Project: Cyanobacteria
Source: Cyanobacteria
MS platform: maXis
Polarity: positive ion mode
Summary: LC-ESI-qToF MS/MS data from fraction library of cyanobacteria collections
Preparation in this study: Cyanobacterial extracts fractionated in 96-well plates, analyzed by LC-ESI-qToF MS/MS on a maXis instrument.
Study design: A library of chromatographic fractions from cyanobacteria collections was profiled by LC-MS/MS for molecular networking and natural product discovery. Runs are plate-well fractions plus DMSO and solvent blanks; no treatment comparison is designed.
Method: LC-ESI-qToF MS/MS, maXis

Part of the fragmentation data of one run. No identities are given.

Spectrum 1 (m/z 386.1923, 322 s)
105.075:12 106.063:11 135.105:10 308.055:12 309.204:16 350.217:10 383.264:15 384.217:11 384.276:13 386.191:100

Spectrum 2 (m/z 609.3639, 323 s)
333.163:8 487.337:9 547.364:8 548.364:6 565.368:6 606.347:6 606.844:35 607.346:28 607.848:11 609.359:100

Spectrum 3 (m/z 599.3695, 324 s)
205.057:15 491.801:13 496.274:15 496.780:12 500.311:13 500.808:12 595.854:58 596.355:100 596.858:38 597.359:17

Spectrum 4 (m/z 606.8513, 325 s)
333.164:41 547.356:80 548.366:15 565.368:25 566.367:15 581.825:15 584.833:16 603.838:50 604.335:26 606.842:100

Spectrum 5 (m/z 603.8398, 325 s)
164.102:24 246.154:25 431.258:20 496.780:39 497.283:29 584.826:21 600.824:46 601.326:45 601.839:22 603.833:100

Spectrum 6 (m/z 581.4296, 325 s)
215.143:13 228.195:15 256.188:100 374.168:32 409.269:19 480.309:53 480.812:18 481.311:15 521.371:13 581.422:23

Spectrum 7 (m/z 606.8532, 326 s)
123.082:27 166.017:24 333.164:30 400.046:27 547.358:100 548.366:26 584.831:40 585.340:30 603.834:50 606.850:96

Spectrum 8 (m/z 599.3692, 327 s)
164.102:16 205.052:18 496.274:20 496.784:16 497.278:24 500.305:37 595.849:56 596.352:100 596.859:66 597.353:36

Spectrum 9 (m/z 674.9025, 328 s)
134.095:28 171.145:19 172.141:19 256.188:100 409.190:15 556.344:17 617.368:33 617.873:18 658.885:15 659.387:18

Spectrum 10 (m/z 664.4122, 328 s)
134.095:16 171.136:22 256.189:100 257.193:21 277.151:11 346.211:12 464.327:15 556.336:17 557.341:14 604.284:11

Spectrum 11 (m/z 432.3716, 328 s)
105.067:11 155.109:11 175.028:12 246.092:11 258.222:16 268.825:12 333.049:13 346.153:28 412.191:11 432.365:100

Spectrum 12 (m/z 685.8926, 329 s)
139.109:16 256.189:18 325.169:15 335.222:15 376.258:13 682.878:19 683.382:20 683.884:21 684.375:14 685.888:100
